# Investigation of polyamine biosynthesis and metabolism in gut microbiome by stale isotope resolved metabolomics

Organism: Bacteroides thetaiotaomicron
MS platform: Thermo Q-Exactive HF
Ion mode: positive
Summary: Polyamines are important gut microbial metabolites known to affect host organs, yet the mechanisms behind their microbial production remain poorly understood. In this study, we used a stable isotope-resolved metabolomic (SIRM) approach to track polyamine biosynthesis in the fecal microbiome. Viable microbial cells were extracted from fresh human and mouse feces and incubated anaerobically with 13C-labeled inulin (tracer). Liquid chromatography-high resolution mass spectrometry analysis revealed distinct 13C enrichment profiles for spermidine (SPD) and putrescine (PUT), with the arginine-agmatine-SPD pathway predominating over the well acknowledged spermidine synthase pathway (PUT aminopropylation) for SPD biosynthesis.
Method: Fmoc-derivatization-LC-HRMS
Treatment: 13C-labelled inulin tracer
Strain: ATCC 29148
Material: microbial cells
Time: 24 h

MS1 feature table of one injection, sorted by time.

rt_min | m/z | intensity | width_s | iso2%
11.72 | 576.286 | 2.4e6 | 4 | -
11.72 | 124.087 | 2.1e6 | 2 | -
11.72 | 181.092 | 1.3e6 | 15 | -
11.72 | 141.959 | 7.3e5 | 6 | -
11.73 | 85.077 | 1.6e6 | 3 | -
11.73 | 355.165 | 8.3e5 | 14 | -
11.73 | 810.346 | 7.3e5 | 16 | -
11.74 | 286.099 | 5.4e6 | 17 | -
11.74 | 512.503 | 5.2e6 | 12 | -
11.74 | 578.301 | 1.9e6 | 11 | -
11.74 | 533.181 | 1.2e6 | 15 | -
11.74 | 533.168 | 8.9e5 | 9 | -
11.74 | 177.070 | 7.5e5 | 15 | -
11.74 | 552.276 | 7.4e5 | 17 | -
11.75 | 133.308 | 1.6e6 | 15 | -
11.75 | 536.826 | 9.9e5 | 6 | -
11.75 | 529.695 | 9.7e5 | 8 | -
11.76 | 98.512 | 5.7e6 | 8 | -
11.76 | 827.823 | 1.4e6 | 9 | -
11.77 | 810.847 | 8.3e5 | 9 | -
11.78 | 818.837 | 3.8e6 | 14 | -
11.78 | 537.257 | 2.2e6 | 14 | -
11.78 | 826.321 | 2.1e6 | 14 | -
11.78 | 133.311 | 1.6e6 | 15 | -
11.78 | 411.084 | 9.9e5 | 17 | -
11.78 | 97.515 | 7.1e5 | 8 | -
11.79 | 85.076 | 4.8e6 | 4 | -
11.79 | 228.232 | 2.0e6 | 11 | -
11.79 | 83.061 | 6.0e6 | 4 | -
11.79 | 124.087 | 5.2e6 | 4 | -
11.79 | 551.273 | 2.9e6 | 17 | -
11.79 | 87.092 | 2.7e6 | 2 | -
11.79 | 110.072 | 2.1e6 | 5 | -
11.79 | 101.071 | 2.0e6 | 3 | -
11.79 | 111.092 | 1.9e6 | 5 | -
11.79 | 128.118 | 1.7e6 | 2 | -
11.79 | 97.076 | 1.5e6 | 5 | -
11.79 | 560.704 | 1.4e6 | 17 | -
11.79 | 126.103 | 1.4e6 | 5 | -
11.79 | 112.087 | 1.3e6 | 6 | -
11.79 | 540.426 | 1.2e6 | 5 | -
11.79 | 122.071 | 1.2e6 | 6 | -
11.79 | 140.082 | 1.2e6 | 2 | -
11.79 | 439.357 | 1.2e6 | 9 | -
11.79 | 113.071 | 9.8e5 | 2 | -
11.79 | 99.056 | 8.8e5 | 3 | -
11.79 | 828.323 | 8.5e5 | 14 | -
11.79 | 153.114 | 8.4e5 | 6 | -
11.79 | 81.045 | 8.3e5 | 4 | -
11.80 | 110.020 | 4.4e6 | 49 | -
11.80 | 207.159 | 1.3e6 | 56 | -
11.80 | 94.046 | 9.2e5 | 15 | -
11.82 | 304.871 | 1.5e6 | 5 | -
11.82 | 577.288 | 1.2e6 | 7 | -
11.83 | 341.132 | 1.1e6 | 9 | -
11.83 | 533.943 | 8.0e5 | 9 | -
11.84 | 441.373 | 2.2e6 | 9 | -
11.84 | 409.085 | 1.6e6 | 17 | -
11.84 | 455.352 | 1.1e6 | 9 | -
11.85 | 114.092 | 2.0e6 | 66 | -
11.86 | 172.133 | 2.7e6 | 7 | -
11.86 | 111.021 | 2.6e6 | 43 | -
11.86 | 153.091 | 1.5e6 | 7 | -
11.86 | 135.080 | 1.1e6 | 8 | -
11.87 | 554.441 | 4.3e6 | 9 | 9
11.87 | 170.118 | 4.3e6 | 7 | -
11.87 | 130.159 | 2.7e6 | 44 | -
11.87 | 109.101 | 9.2e5 | 6 | -
11.88 | 576.286 | 1.4e6 | 2 | -
11.88 | 423.362 | 1.0e6 | 10 | -
11.89 | 182.081 | 5.1e6 | 2 | -
11.89 | 166.086 | 4.1e6 | 5 | -
11.89 | 427.165 | 4.0e6 | 2 | -
11.89 | 352.339 | 3.6e6 | 9 | -
11.89 | 124.087 | 3.2e6 | 2 | -
11.89 | 358.368 | 2.8e6 | 2 | -
11.89 | 360.159 | 2.5e6 | 2 | -
11.89 | 540.426 | 2.0e6 | 3 | -
11.89 | 278.248 | 1.8e6 | 11 | -
11.89 | 457.367 | 1.5e6 | 4 | -
11.89 | 110.072 | 1.1e6 | 4 | -
11.89 | 118.065 | 1.0e6 | 9 | -
11.89 | 338.342 | 8.7e5 | 10 | -
11.89 | 120.081 | 8.4e5 | 2 | -
11.89 | 332.092 | 7.7e5 | 4 | -
11.90 | 85.077 | 4.6e6 | 2 | -
11.90 | 83.061 | 3.6e6 | 3 | -
11.90 | 328.263 | 2.5e6 | 6 | -
11.90 | 101.071 | 1.1e6 | 4 | -
11.90 | 97.076 | 1.1e6 | 3 | -
11.90 | 111.092 | 8.3e5 | 10 | -
11.91 | 129.102 | 5.4e6 | 2 | -
11.92 | 299.258 | 2.3e6 | 7 | -
11.94 | 234.128 | 3.0e6 | 7 | -
11.95 | 304.871 | 8.8e5 | 6 | -
11.97 | 238.086 | 7.8e5 | 11 | -
11.98 | 293.107 | 3.6e6 | 13 | -
11.98 | 423.100 | 1.5e6 | 15 | -
11.98 | 574.721 | 1.4e6 | 9 | -
11.98 | 99.513 | 1.3e6 | 21 | -
11.98 | 566.232 | 9.2e5 | 8 | -
11.99 | 124.087 | 3.3e6 | 2 | -
11.99 | 83.061 | 2.2e6 | 2 | -
11.99 | 847.345 | 1.6e6 | 18 | -
12.00 | 173.092 | 4.4e6 | 18 | -
12.00 | 85.077 | 2.1e6 | 7 | -
12.00 | 550.985 | 1.0e6 | 13 | -
12.00 | 543.570 | 1.0e6 | 13 | -
12.00 | 858.567 | 9.4e5 | 25 | -
12.00 | 195.081 | 9.3e5 | 16 | -
12.02 | 590.302 | 6.7e6 | 4 | -
12.02 | 631.328 | 3.8e6 | 5 | -
12.02 | 112.076 | 2.7e6 | 14 | -
12.02 | 604.317 | 1.8e6 | 3 | -
12.02 | 136.815 | 1.8e6 | 20 | -
12.02 | 136.812 | 1.7e6 | 21 | -
12.02 | 839.358 | 1.3e6 | 13 | -
12.02 | 545.243 | 9.9e5 | 4 | -
12.02 | 425.101 | 9.3e5 | 20 | -
12.03 | 592.316 | 3.8e6 | 10 | 12
12.03 | 610.237 | 9.1e5 | 13 | -
12.03 | 849.846 | 7.4e5 | 7 | -
12.04 | 547.990 | 9.6e5 | 7 | -
12.05 | 118.086 | 1.9e6 | 8 | -
12.05 | 301.093 | 1.6e6 | 19 | -
12.06 | 172.133 | 1.7e6 | 12 | -
12.06 | 574.220 | 1.4e6 | 17 | -
12.07 | 450.430 | 1.2e6 | 7 | -
12.07 | 304.875 | 1.2e6 | 6 | -
12.08 | 540.425 | 7.8e5 | 5 | -
12.09 | 110.072 | 1.5e6 | 6 | -
12.09 | 126.103 | 9.0e5 | 2 | -
12.09 | 112.087 | 7.6e5 | 7 | -
12.11 | 547.219 | 3.4e6 | 11 | -
12.11 | 649.339 | 1.2e6 | 9 | -
12.11 | 111.092 | 1.2e6 | 7 | -
12.11 | 605.312 | 1.1e6 | 4 | -
12.11 | 633.342 | 8.2e5 | 4 | -
12.11 | 188.128 | 8.1e5 | 11 | -
12.12 | 86.097 | 2.5e6 | 13 | -
12.12 | 565.289 | 2.0e6 | 28 | -
12.13 | 124.087 | 3.3e6 | 4 | -
12.13 | 83.061 | 2.5e6 | 6 | -
12.13 | 97.076 | 1.1e6 | 7 | -
12.13 | 99.056 | 7.8e5 | 7 | -
12.15 | 98.512 | 5.1e6 | 10 | -
12.15 | 383.331 | 1.6e6 | 9 | -
12.15 | 857.564 | 1.5e6 | 24 | -
12.15 | 526.519 | 1.3e6 | 9 | -
12.15 | 207.174 | 8.9e5 | 12 | -
12.15 | 849.346 | 8.7e5 | 9 | -
12.15 | 587.218 | 7.8e5 | 23 | -
12.15 | 141.983 | 7.2e5 | 47 | -
12.18 | 121.065 | 3.9e6 | 2 | -
12.18 | 118.087 | 2.6e6 | 37 | -
12.18 | 182.081 | 1.9e6 | 3 | -
12.18 | 338.342 | 1.6e6 | 3 | -
12.18 | 405.351 | 1.4e6 | 11 | -
12.18 | 179.081 | 1.2e6 | 5 | -
12.18 | 221.190 | 1.1e6 | 10 | -
12.18 | 217.195 | 1.1e6 | 10 | -
12.18 | 358.367 | 9.9e5 | 3 | -
12.18 | 360.159 | 9.5e5 | 4 | -
12.18 | 203.180 | 8.7e5 | 11 | -
12.18 | 310.708 | 7.4e5 | 11 | -
12.19 | 219.174 | 1.0e6 | 10 | -
12.19 | 304.867 | 7.8e5 | 6 | -
12.20 | 247.206 | 8.0e5 | 9 | -
12.21 | 585.215 | 6.4e6 | 32 | -
12.21 | 564.285 | 4.3e6 | 29 | -
12.21 | 387.138 | 2.3e6 | 8 | -
12.21 | 278.248 | 2.2e6 | 11 | -
12.21 | 482.399 | 8.8e5 | 10 | -
12.21 | 233.190 | 7.8e5 | 8 | -
12.22 | 83.061 | 2.2e6 | 4 | -
12.23 | 98.512 | 4.4e6 | 10 | -
12.24 | 85.077 | 2.7e6 | 4 | -
12.24 | 123.079 | 1.5e6 | 4 | -
12.25 | 584.560 | 7.6e5 | 13 | -
12.26 | 101.071 | 1.5e6 | 11 | -
12.28 | 441.189 | 4.2e6 | 8 | 5
12.28 | 299.258 | 1.6e6 | 18 | -
12.28 | 217.034 | 1.5e6 | 7 | -
12.28 | 213.076 | 1.0e6 | 8 | -
12.28 | 179.081 | 9.8e5 | 5 | -
12.29 | 361.222 | 5.0e6 | 8 | -
12.29 | 273.097 | 3.0e6 | 8 | -
12.29 | 110.072 | 2.9e6 | 11 | -
12.29 | 448.290 | 2.4e6 | 10 | -
12.29 | 259.154 | 1.9e6 | 7 | -
12.29 | 97.077 | 1.7e6 | 11 | -
12.29 | 163.098 | 1.3e6 | 3 | -
12.29 | 122.071 | 1.3e6 | 7 | -
12.29 | 827.440 | 1.1e6 | 7 | -
12.29 | 81.045 | 9.9e5 | 7 | -
12.29 | 111.008 | 8.6e5 | 8 | -
12.29 | 99.056 | 8.1e5 | 9 | -
12.30 | 427.165 | 9.5e5 | 3 | -
12.30 | 358.368 | 7.8e5 | 4 | -
12.31 | 269.138 | 1.0e6 | 8 | -
